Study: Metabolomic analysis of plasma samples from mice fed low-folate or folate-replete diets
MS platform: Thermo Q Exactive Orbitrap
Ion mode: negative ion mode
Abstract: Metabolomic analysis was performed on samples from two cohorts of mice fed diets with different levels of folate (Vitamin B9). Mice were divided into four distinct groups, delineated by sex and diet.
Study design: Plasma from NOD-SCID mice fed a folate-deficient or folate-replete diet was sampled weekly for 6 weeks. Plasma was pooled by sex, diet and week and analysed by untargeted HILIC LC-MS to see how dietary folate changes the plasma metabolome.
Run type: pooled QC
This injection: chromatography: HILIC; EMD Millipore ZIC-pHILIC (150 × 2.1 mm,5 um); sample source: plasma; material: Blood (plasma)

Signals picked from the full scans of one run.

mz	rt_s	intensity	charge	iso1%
150.018	278	2.8e4	-	-
426.021	278	2.7e4	-	-
240.086	278	2.5e4	-	-
226.182	278	2.4e4	-	-
129.039	279	6.3e4	-	-
155.002	279	5.2e4	-	-
256.156	279	4.8e4	-	-
385.166	279	4.2e4	-	-
371.145	279	3.3e4	-	-
93.002	281	5.2e4	-	-
149.046	281	3.1e4	-	-
421.009	281	2.8e4	-	-
399.059	281	2.5e4	-	-
115.071	282	1.3e5	-	-
221.031	282	8.7e4	-	-
219.107	282	7.7e4	-	-
117.020	283	1.4e5	-	-
392.070	283	5.9e4	-	-
166.062	283	2.9e4	-	-
472.974	284	4.8e4	-	-
110.036	284	2.4e4	-	-
478.033	284	2.4e4	-	-
94.978	285	3.3e4	-	-
222.992	287	7.5e4	-	-
160.062	287	6.1e4	-	-
114.020	288	4.7e4	-	-
334.028	289	4.0e4	-	-
174.056	289	3.2e4	-	-
218.997	290	1.1e5	-	-
147.067	290	5.6e4	-	-
147.030	290	2.3e4	-	-
275.936	291	4.1e4	-	-
135.971	294	3.6e4	-	-
164.064	295	2.9e4	-	-
79.957	296	6.4e4	-	-
88.041	296	3.4e4	-	-
409.146	296	3.1e4	-	-
84.951	297	8.9e4	-	-
164.079	297	3.2e4	-	-
502.991	297	2.6e4	-	-
82.954	299	2.6e5	-	-
425.014	299	7.7e4	-	-
416.015	299	4.9e4	-	-
164.067	299	4.7e4	-	-
334.897	299	2.8e4	-	-
408.142	300	1.7e5	-	-
361.161	300	1.6e5	-	-
418.169	300	7.0e4	-	-
204.065	300	6.6e4	-	-
327.025	300	4.5e4	-	-
265.045	300	4.0e4	-	-
398.005	300	2.4e4	-	-
147.046	301	2.6e5	1	11
243.063	301	2.1e5	1	9
351.134	301	1.9e5	1	21
156.076	301	1.0e5	-	-
375.161	301	6.2e4	-	-
411.124	301	4.3e4	-	-
227.129	301	2.9e4	-	-
310.029	301	2.7e4	-	-
347.062	302	2.4e4	-	-
144.067	302	2.3e4	-	-
173.096	303	1.7e5	-	-
130.051	303	6.8e4	-	-
164.079	303	3.6e4	-	-
425.121	303	3.1e4	-	-
417.962	303	2.6e4	-	-
181.062	303	2.3e4	-	-
348.065	305	2.6e5	1	12
168.014	305	8.0e4	-	-
363.003	305	5.2e4	-	-
84.009	305	3.8e4	-	-
385.188	305	2.9e4	-	-
174.041	305	2.3e4	-	-
245.078	306	1.9e5	1	10
355.017	306	9.2e4	-	-
135.046	306	8.6e4	-	-
167.022	306	8.2e4	-	-
214.092	306	3.8e4	-	-
371.188	306	3.5e4	-	-
166.062	306	3.0e4	-	-
163.041	307	4.9e4	-	-
410.158	307	3.7e4	-	-
267.060	307	3.7e4	-	-
81.046	307	2.4e4	-	-
264.001	308	4.9e4	-	-
175.025	309	3.4e4	-	-
292.768	309	3.0e4	-	-
94.984	309	2.9e4	-	-
317.018	311	3.3e4	-	-
432.994	311	2.6e4	-	-
135.067	312	9.4e4	-	-
167.035	312	2.4e4	-	-
190.073	312	2.3e4	-	-
158.083	313	1.6e5	-	-
239.041	313	3.8e4	-	-
123.045	313	3.7e4	-	-
194.119	313	2.9e4	-	-
142.051	315	6.8e4	-	-
94.984	315	3.0e4	-	-
203.869	315	2.4e4	-	-
269.067	318	1.7e5	-	-
117.037	318	6.0e4	-	-
104.044	318	4.6e4	-	-
215.057	318	3.9e4	-	-
215.129	318	3.5e4	-	-
91.040	319	2.0e5	-	-
166.062	319	2.9e4	-	-
443.033	319	2.7e4	-	-
208.935	320	3.2e4	-	-
137.941	320	2.8e4	-	-
220.977	321	4.5e4	-	-
476.841	321	3.0e4	-	-
326.126	321	2.3e4	-	-
294.889	321	2.3e4	-	-
226.084	324	5.9e4	-	-
180.034	324	5.7e4	-	-
380.863	324	5.1e4	-	-
166.048	324	2.7e4	-	-
296.764	324	2.4e4	-	-
135.945	325	6.4e4	-	-
263.024	325	6.3e4	-	-
390.951	325	3.2e4	-	-
473.847	325	3.0e4	-	-
412.075	325	2.5e4	-	-
150.023	325	2.5e4	-	-
418.848	325	2.3e4	-	-
292.892	326	1.5e5	-	-
253.120	326	6.6e4	-	-
474.844	327	1.1e5	1	38
133.051	327	4.8e4	-	-
357.885	327	3.1e4	-	-
164.036	327	2.6e4	-	-
411.091	329	1.2e5	-	-
310.903	329	9.2e4	-	-
467.142	329	7.9e4	-	-
370.870	329	6.3e4	-	-
336.073	329	3.5e4	-	-
396.866	330	1.3e5	-	-
406.903	330	2.9e4	-	-
94.984	332	3.1e4	-	-
284.126	332	3.0e4	-	-
343.064	333	8.0e4	-	-
202.109	333	4.2e4	-	-
293.892	333	3.3e4	-	-
199.062	333	2.4e4	-	-
127.015	333	2.4e4	-	-
314.888	333	2.3e4	-	-
223.109	333	2.3e4	-	-
160.062	335	2.0e5	-	-
419.012	335	7.2e4	-	-
470.010	335	6.2e4	-	-
198.866	335	4.2e4	-	-
229.072	335	3.6e4	-	-
166.062	335	3.3e4	-	-
174.963	335	2.6e4	-	-
214.833	336	1.5e5	-	-
212.835	336	1.4e5	-	-
223.799	336	1.0e5	-	-
225.797	336	7.3e4	-	-
103.015	336	6.8e4	-	-
207.078	336	6.4e4	-	-
190.051	336	5.9e4	-	-
395.870	336	5.0e4	-	-
292.141	336	4.0e4	-	-
251.166	336	3.9e4	-	-
221.183	336	3.6e4	-	-
281.151	336	2.6e4	-	-
240.144	336	2.6e4	-	-
443.945	336	2.6e4	-	-
125.900	337	1.4e5	-	-
311.071	337	8.8e4	-	-
317.052	337	6.3e4	-	-
381.044	337	5.6e4	-	-
392.033	337	5.2e4	-	-
189.058	337	4.4e4	-	-
452.927	337	3.6e4	-	-
360.125	337	2.3e4	-	-
89.002	338	2.5e5	-	-
290.182	338	9.4e4	-	-
414.877	338	7.4e4	-	-
130.931	338	4.2e4	-	-
491.992	338	4.0e4	-	-
243.088	338	3.9e4	-	-
382.031	338	3.8e4	-	-
77.970	338	3.6e4	-	-
252.965	338	3.5e4	-	-
125.097	338	3.0e4	-	-
366.036	338	2.9e4	-	-
353.035	338	2.9e4	-	-
118.051	338	2.9e4	-	-
458.840	338	2.9e4	-	-
225.077	338	2.8e4	-	-
231.068	338	2.4e4	-	-
283.164	339	2.6e5	1	21
335.903	339	1.4e5	-	-
242.102	339	1.2e5	-	-
262.990	339	9.3e4	-	-
350.951	339	7.5e4	-	-
89.033	339	7.0e4	-	-
338.896	339	6.8e4	-	-
368.961	339	5.0e4	-	-
445.942	339	4.7e4	-	-
253.039	339	4.6e4	-	-
294.766	339	4.3e4	-	-
327.986	339	3.1e4	-	-
89.047	341	2.6e5	-	-
89.034	341	1.3e5	-	-
358.881	341	1.2e5	-	-
330.943	341	1.1e5	-	-
89.043	341	7.9e4	-	-
99.045	341	5.4e4	-	-
273.157	341	4.9e4	-	-
89.007	341	4.8e4	-	-
172.962	341	3.8e4	-	-
78.967	341	2.4e4	-	-
347.957	342	1.5e5	-	-
290.983	342	8.5e4	-	-
226.969	342	8.1e4	-	-
387.078	342	7.2e4	-	-
377.143	342	5.4e4	-	-
172.954	342	5.1e4	-	-
144.046	342	5.1e4	-	-
148.991	342	5.0e4	-	-
243.124	342	4.8e4	-	-
187.112	342	4.3e4	-	-
461.161	342	4.1e4	-	-
219.182	342	3.7e4	-	-
242.177	342	3.4e4	-	-
150.002	342	3.4e4	-	-
188.093	342	3.3e4	-	-
139.052	342	3.3e4	-	-
141.003	342	3.1e4	-	-
371.067	342	3.1e4	-	-
189.078	342	2.7e4	-	-
136.101	343	8.6e4	-	-
204.914	343	6.3e4	-	-
261.079	343	5.8e4	-	-
133.032	343	5.6e4	-	-
355.099	343	5.5e4	-	-
291.090	343	5.3e4	-	-
250.037	343	4.6e4	-	-
436.859	343	4.0e4	-	-
239.112	343	3.5e4	-	-
289.986	344	1.9e5	-	-
125.900	344	1.3e5	-	-
116.935	344	1.2e5	-	-
337.899	344	1.2e5	-	-
349.954	344	1.0e5	-	-
131.085	344	5.2e4	-	-
397.866	344	4.3e4	-	-
276.045	344	4.1e4	-	-
314.983	344	3.3e4	-	-
81.046	344	3.1e4	-	-
272.973	345	2.5e5	-	-
167.058	345	2.4e5	1	15
444.942	345	1.7e5	-	-
298.914	345	1.6e5	-	-
114.024	345	1.3e5	-	-
365.968	345	1.2e5	-	-
71.014	345	1.0e5	-	-
426.931	345	9.9e4	1	30
170.080	345	7.3e4	-	-
301.057	345	7.3e4	-	-
312.012	345	6.1e4	-	-
177.957	345	5.1e4	-	-
290.030	345	4.4e4	-	-
159.030	345	4.2e4	-	-
235.122	345	4.0e4	-	-
86.025	345	3.4e4	-	-
164.117	345	3.1e4	-	-
136.041	345	3.0e4	-	-
114.937	346	2.2e5	-	-
206.047	346	1.7e5	-	-
107.934	346	1.3e5	-	-
192.002	346	1.1e5	-	-
211.009	346	5.9e4	-	-
420.856	346	4.0e4	-	-
167.054	346	3.7e4	-	-
125.061	346	2.8e4	-	-
89.047	348	2.6e5	-	-
341.176	348	9.7e4	-	-
300.113	348	5.4e4	-	-
237.006	348	5.2e4	-	-
89.009	348	4.4e4	-	-
467.141	348	4.3e4	-	-
223.040	348	3.6e4	-	-
120.997	348	3.3e4	-	-
149.061	348	3.2e4	-	-
89.029	349	1.3e5	-	-
320.896	349	8.9e4	-	-
188.940	349	7.9e4	-	-
95.025	349	6.3e4	-	-
221.082	349	4.1e4	-	-
380.906	349	3.7e4	-	-
200.062	349	3.5e4	-	-
269.213	349	3.5e4	-	-
821.577	349	3.4e4	-	-
302.929	349	2.8e4	-	-
201.058	350	1.2e5	-	-
216.831	350	7.3e4	-	-
113.061	350	4.1e4	-	-
848.605	350	3.5e4	-	-
269.249	350	3.2e4	-	-
211.134	350	2.7e4	-	-
194.869	351	1.7e5	-	-
196.867	351	1.4e5	-	-
228.932	351	5.4e4	-	-
243.018	351	4.2e4	-	-
208.098	351	3.7e4	-	-
118.041	351	2.7e4	-	-
328.156	351	2.5e4	-	-
887.566	351	2.4e4	-	-
261.150	352	4.9e4	-	-
223.134	352	4.1e4	-	-
346.924	352	3.4e4	-	-
99.009	352	3.3e4	-	-
292.768	352	3.1e4	-	-
199.134	352	2.8e4	-	-
870.592	353	2.9e4	-	-
339.928	353	2.9e4	-	-
444.200	353	2.9e4	-	-
242.962	353	2.6e4	-	-
115.004	353	2.5e4	-	-
138.942	353	2.4e4	-	-
178.055	353	2.3e4	-	-
156.955	355	4.8e4	-	-
236.954	355	3.5e4	-	-
270.102	355	3.4e4	-	-
89.049	355	3.2e4	-	-
166.047	355	3.0e4	-	-
206.950	355	2.7e4	-	-
277.932	355	2.4e4	-	-
273.077	356	7.8e4	-	-
251.032	356	3.9e4	-	-
161.885	356	3.4e4	-	-
166.062	356	2.9e4	-	-
343.900	356	2.8e4	-	-
200.105	356	2.6e4	-	-
146.966	357	1.6e5	-	-
215.065	357	7.0e4	-	-
159.887	357	6.2e4	-	-
314.931	357	4.7e4	-	-
359.881	357	2.7e4	-	-
313.932	358	2.1e5	-	-
194.046	358	9.0e4	-	-
235.954	359	2.1e5	-	-
166.062	359	3.6e4	-	-
295.921	359	3.1e4	-	-
166.047	361	2.6e4	-	-
315.928	361	2.4e4	-	-
150.921	362	2.6e4	-	-
391.909	362	2.5e4	-	-
269.126	363	6.2e4	-	-
235.040	363	2.9e4	-	-
152.003	364	2.5e5	-	-
275.936	364	3.2e4	-	-
324.073	364	3.2e4	-	-
130.093	365	3.4e4	-	-
334.028	367	5.2e4	-	-
448.029	367	2.9e4	-	-
134.047	367	2.9e4	-	-
219.078	367	2.8e4	-	-
181.037	367	2.7e4	-	-
116.036	368	8.2e4	-	-
311.071	368	7.5e4	-	-
130.092	368	2.8e4	-	-
150.056	368	2.7e4	-	-
131.085	368	2.6e4	-	-
357.885	368	2.6e4	-	-
395.021	368	2.5e4	-	-
450.027	368	2.5e4	-	-
343.064	369	8.6e4	-	-
527.003	369	3.9e4	-	-
130.083	369	3.7e4	-	-
169.018	369	3.6e4	-	-
135.971	369	3.4e4	-	-
305.030	369	2.6e4	-	-
406.135	369	2.5e4	-	-
116.072	370	1.4e5	-	-
125.900	370	1.3e5	-	-
178.073	370	4.7e4	-	-
230.115	370	4.5e4	-	-
132.092	370	2.5e4	-	-
92.026	370	2.3e4	-	-
289.056	371	2.0e5	-	-
449.026	371	1.2e5	-	-
478.162	371	7.2e4	-	-
329.049	371	5.4e4	-	-
157.014	371	4.0e4	-	-
170.102	371	3.2e4	-	-
456.118	371	3.0e4	-	-
199.955	371	2.4e4	-	-
535.155	371	2.3e4	-	-
217.083	372	4.9e4	-	-
268.071	372	4.0e4	-	-
330.070	372	2.5e4	-	-
141.067	372	2.3e4	-	-
301.121	375	3.7e4	-	-
226.802	375	3.1e4	-	-
